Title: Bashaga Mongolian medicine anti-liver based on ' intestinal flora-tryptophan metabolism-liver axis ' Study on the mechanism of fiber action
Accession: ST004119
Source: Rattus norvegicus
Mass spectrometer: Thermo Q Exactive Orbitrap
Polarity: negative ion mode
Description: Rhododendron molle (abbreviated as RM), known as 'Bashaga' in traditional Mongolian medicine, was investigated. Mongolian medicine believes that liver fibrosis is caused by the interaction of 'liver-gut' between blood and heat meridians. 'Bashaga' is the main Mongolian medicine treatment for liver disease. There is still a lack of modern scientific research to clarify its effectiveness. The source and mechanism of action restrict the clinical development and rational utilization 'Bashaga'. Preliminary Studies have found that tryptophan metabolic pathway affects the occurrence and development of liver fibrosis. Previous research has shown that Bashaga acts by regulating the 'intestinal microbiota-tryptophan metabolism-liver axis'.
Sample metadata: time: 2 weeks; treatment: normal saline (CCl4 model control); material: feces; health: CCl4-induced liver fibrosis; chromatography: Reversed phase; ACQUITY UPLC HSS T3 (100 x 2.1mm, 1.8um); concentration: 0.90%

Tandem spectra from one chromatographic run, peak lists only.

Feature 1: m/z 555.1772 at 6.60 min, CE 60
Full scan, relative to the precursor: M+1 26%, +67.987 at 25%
                  m/e    relative abundance
              61.9870                   199
              78.9575                  1000
              92.3429                   225
              94.1765                   167
              94.6684                   178
             181.4778                   145
             205.4860                   154
             243.5084                   168

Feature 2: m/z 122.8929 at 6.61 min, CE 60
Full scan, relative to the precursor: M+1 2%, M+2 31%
                  m/e    relative abundance
              54.7323                   842
              65.5265                   753
              71.1561                   799
              79.9652                   766
              92.3408                   992
             101.8756                   784
             102.2480                   884
             116.5276                   795
             119.4258                  1000

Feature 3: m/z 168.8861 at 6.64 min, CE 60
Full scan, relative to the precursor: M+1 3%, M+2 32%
                  m/e    relative abundance
              61.9870                   993
             122.8929                  1000

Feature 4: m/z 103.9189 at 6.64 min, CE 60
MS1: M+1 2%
                  m/e    relative abundance
              77.9367                   129
              87.9238                   342
              99.8828                   126
             103.9187                  1000

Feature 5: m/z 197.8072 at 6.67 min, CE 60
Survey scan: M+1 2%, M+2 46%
                  m/e    relative abundance
              61.9870                   304
             103.9191                    46
             160.8411                   417
             162.8381                  1000
             184.1662                    25

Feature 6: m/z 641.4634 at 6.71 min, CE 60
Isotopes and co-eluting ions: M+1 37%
                  m/e    relative abundance
              52.3245                   201
              52.7095                   189
              56.3942                   183
              65.3040                   206
              69.7342                   181
              76.3572                   210
              89.7719                   274
              92.3432                  1000
             104.7858                   196
             118.2313                   217
             149.5368                   255
             191.8138                   228
             219.4507                   205
             280.7440                   201
             347.7218                   207

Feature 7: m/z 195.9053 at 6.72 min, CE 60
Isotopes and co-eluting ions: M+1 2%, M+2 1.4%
                  m/e    relative abundance
              61.9870                   123
             103.9188                   482
             160.8411                  1000

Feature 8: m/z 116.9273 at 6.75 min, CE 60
                  m/e    relative abundance
              99.9244                  1000
             100.9245                   104
             116.9272                   145

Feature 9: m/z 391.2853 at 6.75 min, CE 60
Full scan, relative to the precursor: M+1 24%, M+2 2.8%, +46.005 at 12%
                  m/e    relative abundance
              52.9147                   344
              57.0331                   453
              69.0331                  1000
             108.0135                   454
             120.9800                   418
             142.9258                   388
             391.2847                   940

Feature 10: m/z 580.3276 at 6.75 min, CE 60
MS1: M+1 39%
                  m/e    relative abundance
             109.8602                    58
             116.0491                  1000
             131.0363                   261
             144.0443                   747
             146.0600                    89
             273.9420                    55
             388.8125                    60

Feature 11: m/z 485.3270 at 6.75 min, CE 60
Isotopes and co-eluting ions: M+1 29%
                  m/e    relative abundance
              61.9863                   888
              91.0963                   803
             164.8509                  1000
             217.7744                   889

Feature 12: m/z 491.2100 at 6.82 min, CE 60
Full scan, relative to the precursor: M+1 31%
                  m/e    relative abundance
              61.9869                   287
              69.0330                    55
              74.9523                    98
              87.9238                    90
              99.9244                   832
             100.9244                    71
             100.9322                    56
             103.9187                   303
             115.9196                   359
             116.9271                  1000
             445.2079                    79
             463.2126                    66

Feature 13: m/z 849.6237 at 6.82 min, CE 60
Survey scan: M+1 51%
                  m/e    relative abundance
              88.9898                   759
             130.8717                   731
             148.8414                  1000
             186.1163                   781
             375.1708                   787
             443.1046                   760
             521.0296                   795

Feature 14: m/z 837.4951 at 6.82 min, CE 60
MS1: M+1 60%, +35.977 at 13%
                  m/e    relative abundance
             115.9191                   743
             168.9674                   688
             261.8173                   910
             672.3851                   790
             767.0008                  1000

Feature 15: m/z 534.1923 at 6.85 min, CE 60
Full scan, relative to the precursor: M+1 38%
                  m/e    relative abundance
              50.1674                   385
              52.4983                   476
              61.9868                   977
              68.2277                   511
              75.3252                   492
              87.8046                   537
              92.3439                  1000
              94.1189                   525
             133.6805                   535
             365.4884                   550
             423.5901                   680

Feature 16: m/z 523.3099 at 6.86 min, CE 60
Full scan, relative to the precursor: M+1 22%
                  m/e    relative abundance
              56.9247                    35
              61.9870                    71
              66.0142                    32
              78.9576                    64
              79.9560                   296
              96.9586                  1000
             166.1842                    42
             274.8335                    41
             341.3412                    42
             411.3419                    45
             441.6550                    46
             523.3102                    52

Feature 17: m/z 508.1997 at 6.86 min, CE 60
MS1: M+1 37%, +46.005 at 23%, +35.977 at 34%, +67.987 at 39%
                  m/e    relative abundance
              52.0910                   207
              58.1288                   179
              60.4274                   177
              61.9874                   185
              73.4812                   191
              78.9575                  1000
              92.3391                   381
              92.3449                   422
             129.5480                   249
             138.0055                   205
             182.6082                   231

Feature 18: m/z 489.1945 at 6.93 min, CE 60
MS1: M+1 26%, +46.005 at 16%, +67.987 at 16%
                  m/e    relative abundance
              55.0230                   764
              80.9880                   741
              93.0297                   804
             135.8240                   885
             248.9904                   911
             258.0728                   842
             259.7236                  1000

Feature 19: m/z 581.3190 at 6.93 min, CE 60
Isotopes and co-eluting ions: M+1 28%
                  m/e    relative abundance
              61.9869                  1000
              78.9572                    24
             116.0491                    75
             144.0443                    24
             147.0632                    23
             160.8415                    21
             511.1032                    21

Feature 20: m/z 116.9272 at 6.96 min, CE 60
                  m/e    relative abundance
              99.9244                  1000
             100.9246                    96
             116.9272                   161

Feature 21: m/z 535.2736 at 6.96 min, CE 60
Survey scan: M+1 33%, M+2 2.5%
                  m/e    relative abundance
              61.9871                    62
              78.9575                    53
              79.9560                   450
              80.9637                    91
              96.9587                  1000
              99.0240                    50
             117.0443                    55
             201.2188                    70
             262.2323                    75
             290.3624                    68
             301.1689                    61
             311.9427                    60
             521.1788                    67
             521.2722                    64

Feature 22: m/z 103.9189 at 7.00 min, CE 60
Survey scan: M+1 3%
                  m/e    relative abundance
              50.8574                   173
              60.0587                   188
              87.9238                   506
              92.3397                   482
              92.3448                   404
             103.9190                  1000

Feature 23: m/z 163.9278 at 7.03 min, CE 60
                  m/e    relative abundance
              61.9869                  1000
              78.8792                    64
              83.4900                    66
              89.9245                    90
              92.3435                    77

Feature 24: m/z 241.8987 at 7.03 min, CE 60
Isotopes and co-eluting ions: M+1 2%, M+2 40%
                  m/e    relative abundance
              61.9869                   215
             103.9189                  1000

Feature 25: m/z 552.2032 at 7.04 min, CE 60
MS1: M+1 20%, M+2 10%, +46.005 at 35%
                  m/e    relative abundance
              78.9575                  1000
              96.9587                   127
             191.0143                   109
             192.8078                   119
             273.1259                   108
             405.8732                   128

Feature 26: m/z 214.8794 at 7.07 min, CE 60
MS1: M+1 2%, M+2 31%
                  m/e    relative abundance
              61.9869                   534
             122.8929                  1000
             144.0081                    90

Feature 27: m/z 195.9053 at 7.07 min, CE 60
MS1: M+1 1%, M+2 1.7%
                  m/e    relative abundance
              61.9869                   206
             103.9189                  1000
             160.8410                   389

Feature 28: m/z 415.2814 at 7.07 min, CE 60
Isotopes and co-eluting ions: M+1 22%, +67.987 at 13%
                  m/e    relative abundance
              53.9832                   587
              56.0754                   664
              87.0552                  1000
              99.0545                   924
             147.8768                   688
             264.8075                   686

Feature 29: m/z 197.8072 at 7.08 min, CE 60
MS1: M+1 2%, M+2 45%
                  m/e    relative abundance
              61.9870                   127
             160.8408                   334
             162.8380                  1000

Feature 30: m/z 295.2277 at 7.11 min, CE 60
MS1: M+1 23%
                  m/e    relative abundance
              91.1061                   941
             132.1545                   748
             134.8933                  1000
             168.1726                   805

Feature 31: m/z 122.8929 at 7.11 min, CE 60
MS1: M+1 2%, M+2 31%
                  m/e    relative abundance
              50.0585                  1000
              54.4360                   840
              59.2641                   868
              62.5640                   802
              63.1900                   854
              78.5246                   917
             113.4442                   903
             119.7631                   925

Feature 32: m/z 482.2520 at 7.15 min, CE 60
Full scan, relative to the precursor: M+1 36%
                  m/e    relative abundance
              78.9576                  1000
              79.0199                    25
              79.9557                    44
              87.9589                    24
              95.9508                    56
              96.9588                   202
              96.9683                    36
             195.0712                    24
             247.2396                    24

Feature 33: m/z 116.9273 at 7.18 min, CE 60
                  m/e    relative abundance
              99.9244                  1000
             100.9245                   108
             116.9272                   140

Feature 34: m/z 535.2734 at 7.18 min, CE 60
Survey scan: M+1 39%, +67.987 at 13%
                  m/e    relative abundance
              61.9869                   168
              78.9574                   202
              79.9557                   341
              88.9570                   176
              96.9585                  1000
             207.9775                   179
             220.9133                   174
             413.3276                   204

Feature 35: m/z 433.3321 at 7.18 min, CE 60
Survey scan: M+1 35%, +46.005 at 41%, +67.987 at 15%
                  m/e    relative abundance
              57.5445                   429
              77.0069                   411
              92.3424                  1000
             127.8221                   424
             142.5925                   430
             158.9144                   414
             186.8845                   428

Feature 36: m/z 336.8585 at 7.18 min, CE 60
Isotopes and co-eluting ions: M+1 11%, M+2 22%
                  m/e    relative abundance
              59.6878                   810
              68.8450                   743
              70.7923                   897
              75.8079                  1000
              80.8321                   884
             104.3076                   832
             105.7561                   881
             130.2733                   900
             165.3500                   957
             244.3827                   819
             260.5205                   810
             267.1691                   887

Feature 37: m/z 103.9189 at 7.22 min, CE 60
                  m/e    relative abundance
              60.6931                   203
              75.0754                   200
              76.8219                   251
              87.9239                   296
             103.9190                  1000

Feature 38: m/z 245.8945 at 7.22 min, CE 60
                  m/e    relative abundance
              61.9869                  1000

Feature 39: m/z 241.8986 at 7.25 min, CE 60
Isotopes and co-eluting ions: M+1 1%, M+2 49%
                  m/e    relative abundance
              61.9869                   192
             103.9188                  1000

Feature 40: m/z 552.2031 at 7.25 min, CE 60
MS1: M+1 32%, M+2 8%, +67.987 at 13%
                  m/e    relative abundance
              62.9626                    50
              78.9576                  1000
              99.9244                    95
             115.9192                    24

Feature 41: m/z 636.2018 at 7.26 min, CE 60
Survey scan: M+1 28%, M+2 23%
                  m/e    relative abundance
              68.9745                    29
              78.9576                   135
             125.8719                   907
             126.8800                    83
             127.8690                  1000
             128.8766                   218
             141.8668                    68
             143.8641                   137
             157.8618                   295
             159.8591                   332
             161.8753                    38
             304.3302                    31
             484.1991                    36

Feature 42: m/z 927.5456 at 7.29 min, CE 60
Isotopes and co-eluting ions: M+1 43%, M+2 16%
                  m/e    relative abundance
              78.9576                  1000
              92.3427                   237
              96.0723                    21
             198.3835                    24

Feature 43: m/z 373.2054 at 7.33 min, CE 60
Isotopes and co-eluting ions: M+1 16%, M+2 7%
                  m/e    relative abundance
              79.9559                  1000

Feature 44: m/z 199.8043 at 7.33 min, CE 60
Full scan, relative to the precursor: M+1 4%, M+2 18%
                  m/e    relative abundance
              61.9869                   121
              99.9243                   302
             162.8379                  1000
             164.8351                   832

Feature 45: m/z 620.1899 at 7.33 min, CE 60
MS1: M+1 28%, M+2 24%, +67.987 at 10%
                  m/e    relative abundance
              78.9576                  1000
             377.8326                   193
             483.6981                   195
             508.0570                   189

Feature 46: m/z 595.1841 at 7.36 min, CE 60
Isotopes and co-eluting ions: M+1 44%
                  m/e    relative abundance
              57.0518                    71
              78.9576                  1000
              97.0986                    60
             121.9556                    71
             136.9088                    72
             210.2076                    73
             217.2523                    76
             252.0455                    75
             266.9791                    67

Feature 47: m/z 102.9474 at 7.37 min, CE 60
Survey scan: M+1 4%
                  m/e    relative abundance
              75.0789                   389
              99.9246                   549
             100.9245                  1000

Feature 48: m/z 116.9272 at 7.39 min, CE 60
                  m/e    relative abundance
              99.9244                  1000
             100.9245                    98
             116.9272                   152

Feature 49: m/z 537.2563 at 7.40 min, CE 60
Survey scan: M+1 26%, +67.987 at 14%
                  m/e    relative abundance
              51.0064                    96
              61.9871                  1000
              75.9427                    99
              78.9576                   715
              79.9559                   155
              96.9587                   224
             266.3095                   122
             319.8971                   130

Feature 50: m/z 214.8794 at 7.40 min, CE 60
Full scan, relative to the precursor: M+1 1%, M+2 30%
                  m/e    relative abundance
              50.9036                    26
              61.9869                   577
              84.9619                    26
              88.0187                    25
             122.8930                  1000
             144.0078                   259
             198.8884                    29
             202.2182                    31

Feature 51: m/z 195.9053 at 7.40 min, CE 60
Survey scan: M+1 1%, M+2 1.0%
                  m/e    relative abundance
             103.9190                   158
             160.8412                  1000
